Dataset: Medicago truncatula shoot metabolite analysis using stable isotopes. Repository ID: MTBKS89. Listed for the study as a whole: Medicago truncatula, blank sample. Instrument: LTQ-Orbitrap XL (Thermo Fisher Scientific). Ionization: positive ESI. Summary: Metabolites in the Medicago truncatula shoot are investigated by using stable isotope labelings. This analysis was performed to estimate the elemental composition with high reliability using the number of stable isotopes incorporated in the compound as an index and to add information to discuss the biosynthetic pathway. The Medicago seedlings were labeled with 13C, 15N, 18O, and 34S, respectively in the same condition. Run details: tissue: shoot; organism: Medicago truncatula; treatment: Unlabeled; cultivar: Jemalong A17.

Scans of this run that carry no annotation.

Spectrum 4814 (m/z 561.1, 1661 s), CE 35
313.2=999 / 517.2=26

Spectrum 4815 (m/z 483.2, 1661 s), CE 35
231.1=131 / 235.2=161 / 273.5=93 / 379.2=117 / 391.3=117 / 392.6=137 / 401.3=120 / 409.2=96 / 419.3=231 / 421.6=88 / 436.8=93 / 437.4=447 / 439.4=734 / 447.2=116 / 453.2=137 / 464.7=322 / 465.4=999 / 473.8=158

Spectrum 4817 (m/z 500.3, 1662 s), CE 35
216.9=242 / 231.0=169 / 249.0=941 / 304.5=51 / 305.1=114 / 375.2=36 / 390.9=64 / 408.3=81 / 409.0=399 / 446.7=46 / 455.4=44 / 457.4=78 / 464.2=220 / 464.9=78 / 480.6=39 / 481.2=108 / 481.9=207 / 482.7=999

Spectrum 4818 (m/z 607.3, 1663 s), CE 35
269.7=58 / 323.2=124 / 340.6=90 / 341.3=155 / 503.3=90 / 519.2=105 / 525.4=62 / 526.2=66 / 527.4=79 / 542.1=70 / 545.3=99 / 561.2=106 / 563.4=264 / 571.1=451 / 574.3=99 / 588.5=212 / 589.3=999 / 591.4=61

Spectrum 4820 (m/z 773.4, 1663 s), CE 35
456.1=118 / 525.3=78 / 541.2=122 / 579.2=86 / 585.3=81 / 597.4=119 / 633.9=161 / 649.8=209 / 658.1=103 / 685.4=134 / 687.4=227 / 693.6=125 / 727.8=156 / 729.3=694 / 734.9=110 / 741.2=381 / 743.7=154 / 755.3=999

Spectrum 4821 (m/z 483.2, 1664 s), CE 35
145.0=111 / 233.3=121 / 234.1=99 / 235.1=177 / 239.3=108 / 249.0=320 / 375.2=128 / 409.0=373 / 419.1=209 / 423.2=120 / 437.3=510 / 438.5=113 / 439.4=741 / 447.3=264 / 451.3=155 / 458.3=127 / 464.3=303 / 465.4=999

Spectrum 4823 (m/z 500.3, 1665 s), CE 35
160.9=40 / 216.4=56 / 217.1=232 / 231.0=152 / 249.0=999 / 287.2=40 / 305.0=143 / 374.9=50 / 391.0=55 / 408.3=112 / 409.0=498 / 426.8=48 / 447.0=56 / 457.4=41 / 464.6=260 / 481.3=69 / 482.1=152 / 482.8=941

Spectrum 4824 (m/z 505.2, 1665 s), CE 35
287.1=36 / 401.2=999

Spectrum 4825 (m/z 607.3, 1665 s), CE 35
305.1=155 / 323.2=96 / 341.2=197 / 359.3=71 / 387.6=66 / 441.2=87 / 477.3=65 / 505.3=136 / 517.5=91 / 544.2=74 / 553.4=70 / 561.3=144 / 562.6=153 / 563.4=170 / 571.2=457 / 575.0=66 / 583.8=69 / 589.1=999

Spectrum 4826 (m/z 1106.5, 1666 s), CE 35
455.4=269 / 457.3=999 / 523.5=228 / 536.0=324 / 563.8=243 / 648.8=350 / 654.6=279 / 805.4=220 / 850.4=377 / 864.7=338 / 929.0=218 / 947.5=225 / 977.2=330 / 1013.7=371 / 1018.5=265 / 1060.5=516 / 1076.2=235 / 1088.4=375

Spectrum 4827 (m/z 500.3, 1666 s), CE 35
217.2=125 / 249.1=206 / 250.2=86 / 253.4=124 / 396.4=85 / 414.6=76 / 415.4=131 / 437.7=54 / 439.2=127 / 455.3=210 / 456.3=157 / 457.4=999 / 465.2=113 / 482.3=418 / 483.2=925 / 484.2=137 / 485.8=63 / 492.2=148

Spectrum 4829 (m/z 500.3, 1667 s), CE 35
217.0=223 / 231.0=160 / 249.0=975 / 266.7=47 / 287.0=41 / 305.0=156 / 322.5=35 / 333.2=43 / 391.0=45 / 408.2=85 / 409.1=458 / 426.3=41 / 447.0=61 / 463.7=65 / 464.6=236 / 481.4=105 / 482.1=89 / 482.9=999

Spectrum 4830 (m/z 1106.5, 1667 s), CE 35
457.2=999 / 501.5=617 / 561.2=720 / 634.8=633 / 643.5=369 / 649.1=466 / 749.2=430 / 782.2=438 / 843.6=305 / 897.7=421 / 906.7=357 / 971.5=312 / 985.5=311 / 1012.3=690 / 1030.3=681 / 1059.5=353 / 1077.9=482 / 1088.3=785

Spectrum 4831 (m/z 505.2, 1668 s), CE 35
287.2=36 / 401.3=999

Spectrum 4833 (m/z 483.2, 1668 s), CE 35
231.1=259 / 235.2=420 / 249.1=170 / 305.2=159 / 321.2=143 / 335.4=162 / 359.1=174 / 379.2=229 / 391.1=168 / 409.0=535 / 419.4=148 / 423.4=231 / 437.4=406 / 439.3=733 / 447.1=380 / 464.6=381 / 465.3=999 / 474.1=327

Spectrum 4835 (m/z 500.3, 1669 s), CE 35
216.3=39 / 216.9=216 / 231.0=175 / 249.0=999 / 266.9=56 / 304.9=184 / 390.9=64 / 409.0=405 / 427.0=59 / 455.3=44 / 457.4=44 / 463.0=43 / 464.1=156 / 464.9=124 / 481.3=109 / 482.0=195 / 482.9=992 / 490.0=40

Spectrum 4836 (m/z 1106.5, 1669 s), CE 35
457.1=482 / 559.4=464 / 577.4=341 / 631.3=350 / 649.0=999 / 695.5=358 / 765.7=412 / 818.7=750 / 911.6=360 / 936.9=357 / 937.6=465 / 951.6=449 / 961.7=354 / 994.6=382 / 1044.3=316 / 1062.0=751 / 1070.6=417 / 1088.1=396

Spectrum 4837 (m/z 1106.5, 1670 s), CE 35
439.1=340 / 602.9=303 / 649.3=999 / 778.5=336 / 796.3=397 / 846.2=420 / 864.5=393 / 930.1=256 / 944.4=328 / 957.2=241 / 967.9=257 / 988.5=241 / 1030.5=255 / 1057.2=242 / 1059.6=316 / 1062.4=339 / 1077.4=246 / 1089.2=506

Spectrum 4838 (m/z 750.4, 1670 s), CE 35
231.1=846 / 248.5=190 / 249.2=306 / 303.1=999 / 319.1=694 / 320.9=127 / 336.6=145 / 337.2=480 / 339.1=122 / 354.9=590 / 374.6=105 / 375.3=87 / 393.0=493 / 410.8=321 / 516.9=105 / 570.7=277 / 732.3=178 / 733.0=208

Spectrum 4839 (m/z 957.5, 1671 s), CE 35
419.5=184 / 617.4=204 / 651.3=292 / 677.8=439 / 709.5=266 / 721.4=197 / 755.2=184 / 771.3=237 / 775.1=187 / 781.5=226 / 795.3=483 / 843.5=213 / 857.4=299 / 872.3=307 / 875.7=323 / 893.2=204 / 925.5=258 / 939.3=999

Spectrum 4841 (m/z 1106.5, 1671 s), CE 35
439.3=148 / 457.2=999 / 485.1=67 / 503.2=295 / 567.2=128 / 603.0=219 / 612.9=125 / 615.0=143 / 631.3=118 / 633.0=120 / 649.1=869 / 661.0=94 / 679.0=187 / 780.5=88 / 781.2=84 / 807.0=109 / 824.8=590 / 956.8=134

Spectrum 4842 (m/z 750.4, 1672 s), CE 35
231.0=796 / 248.8=428 / 303.1=999 / 319.1=754 / 320.9=122 / 337.0=616 / 354.4=124 / 355.1=648 / 357.1=100 / 374.9=225 / 392.4=142 / 393.2=307 / 410.3=100 / 411.0=366 / 516.8=130 / 570.2=148 / 571.0=231 / 732.5=354

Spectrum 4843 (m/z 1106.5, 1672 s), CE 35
457.3=833 / 458.4=371 / 615.1=242 / 649.3=999 / 661.0=250 / 678.6=276 / 699.3=249 / 780.6=385 / 782.6=275 / 812.1=255 / 824.3=531 / 825.3=567 / 846.3=254 / 995.2=337 / 1063.3=435 / 1071.1=373 / 1074.8=420 / 1089.5=866

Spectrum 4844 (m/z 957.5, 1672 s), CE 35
409.5=196 / 587.9=273 / 592.2=169 / 603.5=188 / 613.5=267 / 619.4=334 / 622.5=216 / 641.2=340 / 653.6=274 / 691.2=294 / 795.8=211 / 800.0=302 / 837.5=173 / 871.2=422 / 884.6=267 / 913.6=762 / 925.5=214 / 939.2=999

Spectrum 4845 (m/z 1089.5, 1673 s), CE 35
587.8=558 / 673.3=378 / 707.4=361 / 727.5=563 / 744.9=539 / 801.2=296 / 803.7=335 / 871.2=999 / 895.3=236 / 927.5=402 / 937.2=458 / 945.7=965 / 948.5=383 / 1003.6=335 / 1035.8=300 / 1043.3=879 / 1044.5=755 / 1053.4=787

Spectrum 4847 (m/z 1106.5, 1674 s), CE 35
439.3=145 / 456.7=125 / 457.3=887 / 503.2=319 / 567.2=152 / 603.2=204 / 612.9=135 / 615.0=142 / 631.3=140 / 633.0=107 / 649.0=999 / 660.9=113 / 678.8=286 / 781.0=150 / 807.0=89 / 824.3=152 / 824.9=443 / 956.9=122

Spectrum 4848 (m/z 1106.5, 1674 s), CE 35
457.2=999 / 458.3=315 / 567.5=277 / 589.0=148 / 615.2=118 / 649.1=705 / 661.8=163 / 678.5=191 / 770.8=98 / 781.0=119 / 789.2=113 / 807.1=100 / 810.6=120 / 824.5=176 / 955.9=122 / 957.0=232 / 967.2=108 / 1041.9=166

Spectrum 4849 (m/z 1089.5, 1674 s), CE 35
373.1=282 / 555.2=270 / 589.3=213 / 613.3=187 / 628.4=378 / 691.7=263 / 745.6=263 / 773.4=149 / 780.3=222 / 788.4=429 / 796.9=393 / 890.2=603 / 905.3=801 / 913.2=465 / 928.9=160 / 1045.4=999 / 1053.8=364 / 1057.0=274

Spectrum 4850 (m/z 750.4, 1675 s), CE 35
231.0=771 / 249.1=250 / 285.2=94 / 303.0=999 / 319.2=556 / 321.0=72 / 337.0=465 / 355.0=439 / 357.0=75 / 375.1=156 / 392.9=378 / 410.8=340 / 483.0=96 / 516.7=131 / 570.8=260 / 705.2=92 / 731.8=161 / 732.7=352

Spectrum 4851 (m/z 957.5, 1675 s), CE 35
336.2=463 / 341.3=675 / 353.5=396 / 362.4=504 / 447.2=290 / 588.3=415 / 761.1=267 / 765.5=851 / 781.6=295 / 788.7=607 / 793.4=279 / 795.4=254 / 805.4=375 / 868.9=494 / 913.5=999 / 925.5=603 / 933.3=617 / 939.5=468

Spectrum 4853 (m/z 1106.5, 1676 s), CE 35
439.3=114 / 457.2=999 / 503.2=346 / 567.3=118 / 603.1=203 / 613.0=117 / 615.2=154 / 631.3=103 / 632.7=69 / 648.6=128 / 649.2=703 / 678.9=202 / 781.0=106 / 807.1=104 / 824.2=102 / 824.9=553 / 956.4=89 / 957.0=118

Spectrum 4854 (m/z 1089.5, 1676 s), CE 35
443.2=247 / 544.5=495 / 599.7=302 / 629.4=244 / 647.3=380 / 713.5=163 / 746.6=133 / 903.3=230 / 913.4=336 / 923.4=457 / 927.4=178 / 1003.3=176 / 1023.4=165 / 1043.3=210 / 1045.5=999 / 1057.6=539 / 1061.4=430

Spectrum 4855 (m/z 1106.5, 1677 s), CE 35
457.4=580 / 503.2=500 / 504.0=160 / 602.9=175 / 613.1=155 / 632.2=191 / 649.2=999 / 650.5=150 / 655.2=211 / 678.8=264 / 780.9=149 / 825.0=658 / 897.6=167 / 902.1=187 / 943.4=232 / 956.7=571 / 1075.1=248 / 1079.1=224

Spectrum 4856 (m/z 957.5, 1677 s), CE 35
436.2=403 / 461.7=330 / 475.0=486 / 571.7=999 / 615.3=177 / 713.4=266 / 745.3=244 / 749.2=535 / 751.6=217 / 786.4=388 / 795.8=556 / 823.6=193 / 869.3=479 / 910.7=973 / 913.6=709 / 921.3=744 / 926.5=150 / 939.6=386

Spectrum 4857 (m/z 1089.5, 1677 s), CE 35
514.5=284 / 537.1=245 / 549.2=482 / 563.4=463 / 585.5=201 / 735.2=449 / 884.7=192 / 911.6=970 / 914.4=251 / 928.2=106 / 934.9=800 / 974.3=510 / 1046.2=735 / 1058.4=747 / 1062.7=161 / 1072.0=999

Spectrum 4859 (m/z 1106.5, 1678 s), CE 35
439.3=148 / 456.8=230 / 457.4=835 / 485.1=85 / 503.2=338 / 567.4=101 / 603.2=192 / 614.9=185 / 631.4=138 / 632.9=119 / 649.0=999 / 678.2=83 / 679.0=189 / 781.0=170 / 807.2=108 / 824.9=601 / 956.3=122 / 957.0=96

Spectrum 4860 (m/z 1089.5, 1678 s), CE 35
307.2=185 / 447.2=567 / 506.6=929 / 519.7=218 / 797.8=244 / 873.4=241 / 912.5=123 / 913.4=914 / 957.3=827 / 1045.3=999 / 1062.5=411 / 1071.7=260 / 1089.2=665

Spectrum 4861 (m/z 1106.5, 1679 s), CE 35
439.4=165 / 457.2=999 / 503.2=321 / 567.2=134 / 648.6=328 / 649.3=405 / 660.6=154 / 699.0=179 / 775.0=120 / 788.7=167 / 824.6=194 / 825.2=328 / 956.4=219 / 957.0=339 / 1023.3=143 / 1063.5=322 / 1075.4=222 / 1088.9=236

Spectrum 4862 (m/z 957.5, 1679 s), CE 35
369.6=262 / 377.3=247 / 490.6=241 / 519.5=424 / 648.4=280 / 665.5=315 / 703.5=881 / 780.5=422 / 781.3=999 / 819.6=264 / 853.8=328 / 889.6=331 / 897.8=247 / 912.9=480 / 913.8=494 / 920.7=439 / 921.5=307 / 939.1=997

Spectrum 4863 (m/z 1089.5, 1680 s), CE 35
665.2=299 / 666.2=711 / 751.6=570 / 763.5=356 / 802.5=362 / 803.8=365 / 820.2=478 / 828.3=813 / 847.4=559 / 898.6=398 / 901.5=578 / 909.0=281 / 910.6=677 / 928.6=840 / 950.5=299 / 1001.6=656 / 1071.6=759 / 1072.4=999

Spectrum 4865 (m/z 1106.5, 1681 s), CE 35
439.2=154 / 457.2=999 / 503.1=319 / 567.2=170 / 603.1=216 / 612.9=142 / 615.3=126 / 631.5=103 / 632.9=109 / 648.5=119 / 649.1=805 / 678.7=259 / 781.1=135 / 806.9=108 / 824.2=111 / 825.0=588 / 956.3=126 / 957.0=93

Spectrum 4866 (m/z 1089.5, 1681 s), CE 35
339.3=657 / 559.3=296 / 565.6=310 / 633.3=696 / 652.7=357 / 729.3=508 / 747.3=318 / 772.9=369 / 789.0=341 / 791.1=246 / 856.7=418 / 913.3=999 / 981.6=355 / 1045.7=409 / 1056.7=306 / 1057.7=451 / 1071.7=261 / 1076.4=391

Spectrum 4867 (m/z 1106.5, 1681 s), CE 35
455.1=488 / 457.0=999 / 458.1=509 / 485.0=297 / 503.5=708 / 615.3=248 / 632.9=306 / 649.4=650 / 745.1=240 / 762.0=250 / 824.8=386 / 897.6=267 / 942.4=223 / 945.0=312 / 950.5=359 / 957.5=234 / 966.9=944 / 1089.3=468

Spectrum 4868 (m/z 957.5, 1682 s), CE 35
399.0=78 / 464.0=93 / 548.3=145 / 639.2=213 / 675.5=122 / 687.4=154 / 706.4=127 / 746.2=215 / 752.5=389 / 795.6=143 / 803.1=133 / 824.6=93 / 837.3=149 / 884.6=178 / 913.5=999 / 938.8=198 / 939.5=455 / 941.1=106

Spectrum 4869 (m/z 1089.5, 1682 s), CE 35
379.5=421 / 545.3=340 / 589.5=479 / 658.8=930 / 680.4=476 / 701.8=503 / 772.3=431 / 809.3=330 / 833.0=341 / 850.6=292 / 910.4=430 / 927.6=773 / 958.5=371 / 1014.9=311 / 1032.2=407 / 1046.5=999 / 1063.5=637 / 1072.3=500

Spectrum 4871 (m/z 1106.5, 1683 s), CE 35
439.3=106 / 457.2=999 / 503.1=416 / 567.1=195 / 603.1=220 / 613.1=122 / 615.1=151 / 631.5=98 / 633.0=88 / 648.4=77 / 649.1=830 / 678.2=78 / 679.0=201 / 781.0=153 / 807.2=103 / 824.0=101 / 824.9=586 / 956.7=228

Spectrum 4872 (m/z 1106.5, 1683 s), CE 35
449.2=294 / 649.1=230 / 713.7=255 / 737.9=236 / 755.5=276 / 824.8=246 / 829.6=999 / 861.4=424 / 864.6=403 / 902.6=753 / 937.1=262 / 937.7=264 / 942.6=218 / 945.6=337 / 1000.5=219 / 1033.1=223 / 1071.5=662 / 1088.5=387

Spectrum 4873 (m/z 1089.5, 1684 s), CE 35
418.0=115 / 597.2=135 / 649.1=137 / 671.4=175 / 715.1=117 / 719.2=99 / 779.4=161 / 827.5=160 / 858.4=126 / 886.6=117 / 900.8=230 / 909.3=215 / 917.5=170 / 1029.5=98 / 1045.5=999 / 1057.9=98 / 1064.0=108 / 1070.8=164

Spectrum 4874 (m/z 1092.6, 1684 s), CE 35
501.4=192 / 502.9=193 / 590.6=164 / 613.4=182 / 617.3=533 / 688.4=206 / 731.0=185 / 844.1=180 / 856.1=999 / 898.5=207 / 904.6=526 / 943.2=213 / 1047.5=527 / 1059.8=175 / 1060.8=247 / 1065.0=526 / 1074.3=433 / 1075.1=519

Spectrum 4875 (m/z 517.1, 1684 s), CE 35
269.2=999

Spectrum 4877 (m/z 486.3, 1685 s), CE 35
220.9=30 / 361.1=41 / 363.3=26 / 378.3=28 / 378.9=236 / 381.3=176 / 382.3=40 / 394.9=46 / 413.1=24 / 439.3=35 / 451.0=119 / 467.3=67 / 468.9=999

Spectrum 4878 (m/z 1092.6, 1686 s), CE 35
565.3=312 / 581.5=390 / 618.0=362 / 619.6=629 / 621.5=327 / 720.5=315 / 821.6=248 / 844.4=405 / 883.1=298 / 929.5=301 / 930.6=430 / 952.2=413 / 975.3=396 / 1028.0=263 / 1045.5=277 / 1048.7=962 / 1060.7=252 / 1073.7=999

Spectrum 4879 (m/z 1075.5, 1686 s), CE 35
367.3=347 / 454.9=198 / 463.3=394 / 531.6=441 / 609.5=210 / 723.5=702 / 751.6=222 / 757.1=400 / 816.1=388 / 859.6=253 / 864.4=393 / 936.7=283 / 976.3=230 / 987.2=220 / 1025.4=541 / 1031.5=328 / 1043.3=215 / 1057.6=999

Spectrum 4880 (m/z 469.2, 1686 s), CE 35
165.0=126 / 221.0=199 / 231.2=52 / 248.9=69 / 343.0=94 / 360.9=299 / 377.1=347 / 378.3=76 / 379.0=318 / 394.2=117 / 395.0=790 / 412.9=177 / 425.2=75 / 432.5=35 / 433.4=52 / 437.2=32 / 449.9=57 / 451.0=999

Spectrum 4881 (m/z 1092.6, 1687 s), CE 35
433.4=282 / 532.5=173 / 585.5=245 / 619.8=355 / 688.7=156 / 692.8=205 / 775.4=179 / 812.0=384 / 846.6=157 / 850.8=210 / 901.6=227 / 908.3=173 / 914.6=165 / 977.3=165 / 1047.2=543 / 1049.6=326 / 1063.0=209 / 1075.7=999

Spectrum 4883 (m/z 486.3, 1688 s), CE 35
220.9=28 / 361.1=36 / 363.3=21 / 378.8=271 / 381.2=117 / 382.3=23 / 394.8=39 / 450.9=124 / 467.4=51 / 468.8=999

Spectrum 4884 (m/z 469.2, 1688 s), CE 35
164.9=90 / 220.3=35 / 221.0=328 / 231.1=61 / 249.0=103 / 343.0=145 / 361.0=357 / 377.1=389 / 378.9=372 / 394.3=151 / 394.9=816 / 412.8=278 / 425.5=74 / 433.3=47 / 437.3=35 / 450.5=240 / 451.1=999 / 460.2=36

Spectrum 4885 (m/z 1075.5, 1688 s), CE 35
579.6=112 / 603.4=175 / 706.5=265 / 717.5=145 / 747.3=125 / 797.4=163 / 843.4=134 / 863.3=156 / 868.2=135 / 895.4=293 / 922.7=200 / 950.2=226 / 964.8=432 / 995.2=424 / 1012.2=109 / 1013.5=999 / 1031.7=687 / 1057.3=741

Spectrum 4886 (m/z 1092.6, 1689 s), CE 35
310.5=233 / 387.0=212 / 562.4=309 / 617.6=151 / 624.5=302 / 690.3=193 / 716.4=211 / 782.4=298 / 867.4=227 / 899.3=295 / 915.5=446 / 920.3=217 / 1002.8=319 / 1020.1=162 / 1047.6=421 / 1048.3=398 / 1060.4=999 / 1074.7=519

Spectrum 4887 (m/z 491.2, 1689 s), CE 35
287.1=999 / 359.2=26 / 389.3=63 / 403.2=226 / 417.3=41 / 433.4=185
